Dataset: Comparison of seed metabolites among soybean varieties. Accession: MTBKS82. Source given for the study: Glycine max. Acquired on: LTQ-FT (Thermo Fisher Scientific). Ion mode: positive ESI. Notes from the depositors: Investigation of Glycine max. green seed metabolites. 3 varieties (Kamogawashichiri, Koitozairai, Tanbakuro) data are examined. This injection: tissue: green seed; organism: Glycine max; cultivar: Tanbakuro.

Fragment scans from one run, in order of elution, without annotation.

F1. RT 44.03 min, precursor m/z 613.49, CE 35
259.40 6
333.40 7
335.37 13
337.44 13
397.31 5
398.31 5
449.34 6
489.47 13
503.43 26
504.54 5
515.49 8
517.57 6
521.46 37
522.65 14
529.39 8
539.48 24
540.39 5
543.56 10
557.63 9
577.65 6
595.47 100
596.52 28

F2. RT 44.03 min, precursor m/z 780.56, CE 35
281.85 19
290.40 20
312.64 21
343.14 20
449.01 22
500.49 29
519.60 38
520.54 92
542.21 52
598.46 27
599.64 19
614.44 21
648.95 33
651.58 28
653.62 17
666.71 32
671.54 20
681.26 31
701.80 25
711.34 22
761.83 100
762.48 46

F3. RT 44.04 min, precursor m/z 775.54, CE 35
267.27 9
335.42 13
405.35 10
450.58 8
461.44 10
479.42 17
507.45 10
531.39 11
573.53 20
574.62 9
613.58 47
614.63 25
644.88 9
655.65 8
656.70 10
663.36 8
697.54 18
703.72 9
721.51 26
739.46 44
757.32 100
758.02 9

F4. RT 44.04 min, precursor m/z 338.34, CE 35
109.25 4
111.07 4
123.07 4
135.13 5
149.19 8
156.14 3
163.24 5
177.20 6
184.15 4
191.27 3
198.30 5
205.30 3
212.21 5
226.34 8
240.22 9
254.41 7
268.33 8
282.38 6
303.36 67
304.43 18
321.33 100
322.40 21

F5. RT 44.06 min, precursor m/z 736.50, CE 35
595.48 100
596.48 30

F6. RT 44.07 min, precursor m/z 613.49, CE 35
255.25 6
333.24 9
335.34 14
337.35 18
355.34 8
398.31 6
475.36 6
489.49 11
491.44 7
501.41 6
503.51 22
517.44 6
521.45 36
522.48 15
529.46 7
539.51 27
540.44 8
543.47 12
557.41 7
577.49 8
595.53 100
596.60 32

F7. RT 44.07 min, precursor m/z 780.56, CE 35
310.04 8
341.39 9
371.91 7
441.08 44
500.09 14
500.75 23
501.35 16
502.63 47
505.46 20
518.23 14
519.54 41
520.59 35
556.04 15
589.20 12
595.66 20
598.50 9
618.99 26
622.01 9
651.34 8
683.82 10
744.63 26
761.08 100

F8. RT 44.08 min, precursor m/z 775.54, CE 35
281.26 10
335.39 10
405.19 11
461.41 10
479.33 9
531.23 15
532.32 21
573.43 25
595.67 10
613.53 57
614.61 11
631.76 9
662.56 11
679.53 11
697.45 19
698.70 13
721.60 27
739.35 78
740.61 30
756.66 37
757.44 100
758.59 10

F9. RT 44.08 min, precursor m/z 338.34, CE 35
111.20 4
121.17 5
135.16 7
139.09 4
142.22 3
149.26 9
163.25 6
177.18 5
184.21 5
191.29 4
198.22 6
205.15 5
212.28 8
226.24 9
240.31 8
254.31 5
268.31 7
282.39 6
303.33 72
304.41 18
321.33 100
322.30 26

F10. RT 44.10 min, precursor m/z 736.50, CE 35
595.43 100
596.45 32

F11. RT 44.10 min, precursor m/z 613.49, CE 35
279.27 7
333.34 10
335.36 16
337.37 12
369.24 10
423.45 7
475.49 7
489.42 16
503.46 22
515.58 7
517.43 7
521.43 46
522.58 14
529.49 8
531.54 7
539.50 31
540.61 11
543.53 13
557.49 8
577.50 7
595.53 100
596.66 29

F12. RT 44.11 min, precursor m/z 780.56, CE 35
358.31 19
484.53 20
500.65 31
503.51 27
519.41 50
520.50 28
521.30 39
554.20 27
618.90 19
619.63 22
623.03 17
651.32 20
667.56 57
669.57 17
698.62 17
726.63 44
742.77 24
743.54 25
744.99 28
760.65 34
761.87 100
762.86 51

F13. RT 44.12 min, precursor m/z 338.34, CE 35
109.20 5
111.16 4
121.14 6
135.19 6
137.23 4
149.23 6
163.23 5
170.31 5
177.22 4
184.18 4
191.24 4
198.23 5
212.15 8
226.30 9
240.23 7
254.34 9
268.31 7
282.30 5
303.39 77
304.49 19
321.33 100
322.33 18

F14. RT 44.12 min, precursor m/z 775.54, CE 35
285.32 10
301.66 7
315.42 11
335.21 16
405.38 26
419.39 9
461.44 10
479.20 16
547.42 10
573.47 18
574.70 18
595.63 12
613.53 64
614.56 9
631.64 11
647.49 11
703.48 17
721.35 26
739.23 43
740.28 9
757.34 100
758.38 13

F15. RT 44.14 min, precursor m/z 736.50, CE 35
595.48 100
596.45 33

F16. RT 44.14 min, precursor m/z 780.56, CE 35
281.28 13
371.22 15
488.28 15
500.57 33
503.39 20
504.86 20
518.08 19
519.44 82
520.48 17
597.59 18
613.66 22
617.52 43
618.53 36
646.34 16
690.32 17
697.30 15
710.73 14
711.36 14
742.93 13
760.54 15
761.18 38
762.08 100

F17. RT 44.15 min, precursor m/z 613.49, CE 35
297.30 5
323.32 6
333.25 9
335.30 14
337.38 10
397.42 5
475.32 7
489.52 18
501.45 6
503.59 16
504.55 5
515.53 6
521.46 32
522.51 13
529.54 14
539.54 31
540.52 7
543.46 8
557.40 9
577.64 6
595.46 100
596.48 33

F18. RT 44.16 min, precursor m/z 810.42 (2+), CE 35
351.39 30
477.21 8
490.24 28
510.08 13
573.24 12
609.45 14
649.58 16
665.88 11
668.61 8
669.78 12
699.62 28
727.93 14
737.01 100
761.28 64
762.27 17
773.57 15
775.48 10
778.09 15
791.43 15
792.81 35
995.48 8
1095.38 16

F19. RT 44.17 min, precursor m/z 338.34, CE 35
109.11 4
123.21 4
128.16 3
135.10 6
149.18 8
163.17 5
170.15 3
177.23 6
184.32 4
198.28 5
212.35 5
219.25 3
226.29 6
233.20 3
240.23 9
254.26 7
268.34 7
282.34 4
303.33 69
304.40 11
321.32 100
322.40 20

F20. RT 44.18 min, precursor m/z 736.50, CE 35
595.48 100
596.43 37

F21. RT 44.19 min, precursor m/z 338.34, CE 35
109.06 4
135.18 5
149.20 6
156.16 4
163.18 6
170.24 4
177.28 5
184.08 5
191.15 4
198.29 5
212.26 6
219.40 3
226.32 8
240.37 7
247.37 3
254.25 6
268.27 8
282.34 6
303.35 66
304.44 13
321.31 100
322.31 25

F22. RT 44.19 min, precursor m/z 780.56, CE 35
241.40 27
260.10 28
429.23 22
499.47 27
500.34 70
501.26 48
502.66 18
518.43 42
519.46 83
520.38 100
573.55 33
583.56 21
618.44 22
681.22 35
731.43 45
733.70 30
742.63 33
743.43 45
744.46 69
760.46 77
761.43 85
762.43 64

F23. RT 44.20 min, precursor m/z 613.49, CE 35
259.36 5
335.34 12
337.23 13
341.45 5
351.41 6
391.44 5
433.48 6
489.37 10
501.34 7
503.51 20
515.31 6
517.64 9
521.47 38
522.50 10
529.42 8
531.37 6
539.52 27
540.63 9
543.44 11
557.52 6
595.54 100
596.66 28

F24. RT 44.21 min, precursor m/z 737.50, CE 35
595.46 100
596.47 43
597.55 11

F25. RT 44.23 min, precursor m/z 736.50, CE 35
595.47 100
596.54 33

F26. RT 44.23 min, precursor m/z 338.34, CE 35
111.10 4
121.18 4
123.29 3
125.17 4
135.12 6
149.17 8
163.28 5
177.32 5
184.22 4
191.20 3
198.32 5
205.26 3
212.25 7
226.39 6
240.31 7
254.35 7
268.29 7
282.34 6
303.31 70
304.42 14
321.34 100
322.32 18

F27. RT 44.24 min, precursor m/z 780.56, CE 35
239.96 24
271.23 18
351.14 18
376.76 33
500.48 100
502.37 35
519.57 36
571.05 35
597.56 30
600.48 18
608.91 25
617.69 21
651.29 28
683.65 19
693.77 44
699.43 22
743.64 29
744.55 36
761.34 86
762.15 52
763.65 25
765.64 29

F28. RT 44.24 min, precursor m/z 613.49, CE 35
333.34 8
335.42 14
337.47 12
397.33 8
447.60 6
450.36 8
451.38 8
489.61 10
490.56 7
491.53 7
503.55 17
504.52 8
515.51 8
521.46 49
522.57 17
529.53 10
539.63 18
555.65 6
557.55 7
577.56 9
595.52 100
596.43 21

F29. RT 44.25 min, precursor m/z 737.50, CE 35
595.48 100
596.49 39
597.47 12

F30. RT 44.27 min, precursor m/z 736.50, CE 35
595.48 100
596.45 37

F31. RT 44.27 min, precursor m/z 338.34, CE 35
109.14 4
111.12 5
123.18 5
125.23 4
128.11 5
135.14 6
142.10 4
149.20 8
163.26 9
177.27 5
184.25 5
191.29 4
212.26 7
226.33 6
240.31 7
254.39 8
268.42 6
282.30 5
303.36 75
304.37 20
321.36 100
322.46 20

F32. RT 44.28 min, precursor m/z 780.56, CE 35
337.25 21
395.26 9
425.63 12
429.21 15
500.53 36
505.61 16
518.57 14
519.35 32
520.34 16
528.56 9
543.50 10
617.59 9
618.73 11
635.96 9
644.80 10
684.72 12
718.60 8
743.34 18
759.52 9
761.48 100
762.33 70
763.65 12

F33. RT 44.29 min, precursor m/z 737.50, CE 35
595.46 100
596.47 36
597.57 13

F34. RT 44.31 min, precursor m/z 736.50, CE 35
595.46 100
596.46 34

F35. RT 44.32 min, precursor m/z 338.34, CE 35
109.19 5
111.11 4
121.16 4
123.13 4
135.22 8
149.16 7
163.23 8
177.26 6
184.28 5
191.28 4
198.31 6
205.26 4
212.31 6
226.36 5
240.33 6
254.31 9
268.34 6
282.41 7
303.34 74
304.46 18
321.32 100
322.30 22

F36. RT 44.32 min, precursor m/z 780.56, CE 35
425.39 14
437.22 9
500.46 11
501.22 16
502.34 19
518.31 26
519.39 68
520.39 12
529.66 16
549.56 11
587.52 10
596.48 8
617.41 27
618.36 20
667.40 18
708.61 9
727.48 10
743.62 9
745.43 12
761.28 100
762.38 21
763.36 30

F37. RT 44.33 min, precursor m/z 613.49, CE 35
259.34 6
309.25 7
323.32 9
333.38 8
335.35 15
337.40 13
355.37 11
365.45 8
461.29 7
475.51 10
489.44 13
503.55 21
504.54 9
521.46 41
522.52 17
529.29 10
539.53 25
540.43 8
543.51 8
577.70 13
595.48 100
596.64 21

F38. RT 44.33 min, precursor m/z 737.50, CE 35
595.48 100
596.46 39
597.58 15

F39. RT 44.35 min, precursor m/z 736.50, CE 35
595.44 100
596.52 38

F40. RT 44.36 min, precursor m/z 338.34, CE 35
109.13 4
111.26 4
121.12 4
135.20 5
142.24 4
149.18 8
163.19 7
170.20 3
177.17 4
191.24 4
198.24 5
205.33 4
212.25 6
226.34 8
240.36 7
254.38 6
268.37 8
282.33 6
303.36 76
304.45 15
321.38 100
322.40 20

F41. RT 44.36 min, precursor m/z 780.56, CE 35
235.27 13
283.40 23
379.48 19
446.66 14
499.44 12
500.54 66
518.37 21
519.57 47
556.87 16
597.50 36
598.43 13
600.24 20
617.58 36
666.74 18
669.48 17
710.37 13
743.24 28
744.72 18
760.48 26
761.42 100
762.44 65
763.41 20

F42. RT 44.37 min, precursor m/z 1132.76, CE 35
665.32 4
1043.49 2
1101.46 100
1102.56 3

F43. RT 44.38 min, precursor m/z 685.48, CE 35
243.34 3
261.18 2
317.26 15
572.39 7
573.50 100
574.56 5
587.57 7
667.65 3

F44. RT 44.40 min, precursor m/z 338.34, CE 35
121.17 4
123.07 3
135.15 7
142.17 3
149.22 7
156.27 4
163.26 5
170.23 4
177.32 5
184.20 5
191.21 4
198.29 4
212.26 6
226.17 7
240.37 7
254.28 6
268.36 5
282.26 5
303.36 68
304.36 15
321.31 100
322.44 19

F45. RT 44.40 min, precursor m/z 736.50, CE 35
595.46 100
596.48 36

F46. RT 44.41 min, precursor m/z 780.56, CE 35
283.29 21
356.57 18
357.99 18
403.86 18
500.38 62
501.36 24
502.70 42
518.27 22
519.54 18
520.31 14
553.35 19
571.59 13
589.08 12
617.56 19
618.77 29
621.97 14
637.59 16
668.89 29
702.62 11
743.48 42
761.23 100
762.36 60

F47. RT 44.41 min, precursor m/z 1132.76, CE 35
665.25 3
892.39 2
1043.54 5
1083.64 3
1101.41 100
1102.35 4

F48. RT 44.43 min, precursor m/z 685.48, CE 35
313.37 3
317.39 6
573.44 100
574.50 5
587.57 5
667.53 3

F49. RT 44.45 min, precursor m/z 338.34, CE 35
109.22 3
111.15 4
123.20 4
135.13 5
139.10 3
149.24 7
163.19 9
177.22 6
184.33 4
191.31 4
198.36 4
205.22 4
212.33 7
226.24 7
240.38 7
254.40 7
268.38 6
282.34 8
303.39 73
304.38 17
321.35 100
322.45 23

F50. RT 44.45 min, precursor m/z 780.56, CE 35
222.27 8
326.87 9
375.85 9
495.33 9
500.46 46
502.50 8
518.36 23
519.40 10
586.57 10
595.58 15
597.56 8
617.52 10
618.59 22
641.40 10
661.81 10
666.39 17
718.30 9
725.71 8
743.44 40
761.08 100
762.25 42
763.66 25

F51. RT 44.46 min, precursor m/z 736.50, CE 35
595.47 100
596.45 40

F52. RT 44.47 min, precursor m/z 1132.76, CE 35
1043.47 3
1101.42 100
1102.34 5

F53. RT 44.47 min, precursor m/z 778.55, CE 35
265.64 39
281.26 87
342.25 32
370.97 25
373.26 40
429.52 23
500.33 26
504.03 32
506.40 29
519.29 40
520.39 24
574.91 36
575.57 32
595.58 26
617.68 40
667.62 87
709.20 40
741.66 77
742.61 35
751.00 33
759.48 100
761.59 28

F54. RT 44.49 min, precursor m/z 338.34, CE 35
111.06 3
123.15 3
135.25 5
149.27 7
163.28 5
170.36 4
177.30 6
184.20 4
198.29 4
205.34 3
212.27 5
219.36 4
226.36 8
240.38 5
247.29 3
254.34 6
268.42 7
282.37 4
303.41 66
304.43 18
321.31 100
322.31 18

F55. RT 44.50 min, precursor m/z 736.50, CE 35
595.47 100
596.57 34

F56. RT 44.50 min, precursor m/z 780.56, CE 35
389.30 21
424.78 14
481.51 21
500.55 35
502.50 18
507.18 26
518.48 23
519.61 13
520.50 13
521.28 25
573.40 17
596.93 30
617.71 20
666.35 19
667.48 15
681.79 12
709.53 17
743.53 44
760.45 13
761.37 100
762.46 37
763.51 20

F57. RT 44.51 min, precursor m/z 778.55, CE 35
248.96 27
269.35 28
281.23 100
299.93 26
372.16 27
477.62 27
503.97 30
573.44 35
574.50 50
575.62 32
576.75 35
596.72 29
613.50 35
615.94 24
638.66 29
653.37 30
740.62 33
741.74 56
742.60 84
758.47 47
759.95 76
761.36 28

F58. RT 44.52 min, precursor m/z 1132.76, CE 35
665.33 3
1043.66 3
1101.47 100
1102.51 5

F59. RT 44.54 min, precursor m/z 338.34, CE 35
109.13 3
121.24 4
123.08 4
135.20 6
149.15 6
163.21 6
177.25 6
184.19 4
191.29 4
198.29 4
205.26 4
212.36 3
219.28 3
226.34 6
240.30 7
254.30 6
268.46 7
282.41 5
303.41 71
304.37 15
321.32 100
322.33 20

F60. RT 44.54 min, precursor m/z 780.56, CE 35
347.23 17
351.32 22
425.12 25
481.22 18
484.80 16
499.61 44
500.53 67
501.36 42
518.69 23
519.51 26
520.52 22
617.46 65
618.46 47
645.27 13
666.58 14
707.99 19
712.31 26
744.39 14
760.36 13
761.45 100
762.42 66
763.50 26

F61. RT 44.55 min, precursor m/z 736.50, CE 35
595.50 100
596.50 37

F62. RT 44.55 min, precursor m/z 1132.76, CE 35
665.24 3
1043.52 5
1101.44 100
1102.44 7

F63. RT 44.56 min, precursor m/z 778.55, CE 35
235.34 50
281.52 57
282.39 61
295.55 56
329.44 58
355.24 37
371.63 55
372.94 53
375.95 49
428.96 66
492.46 40
500.44 93
501.50 41
520.48 73
573.69 51
577.76 51
603.20 42
615.87 43
699.51 52
741.33 79
759.47 100
760.72 46
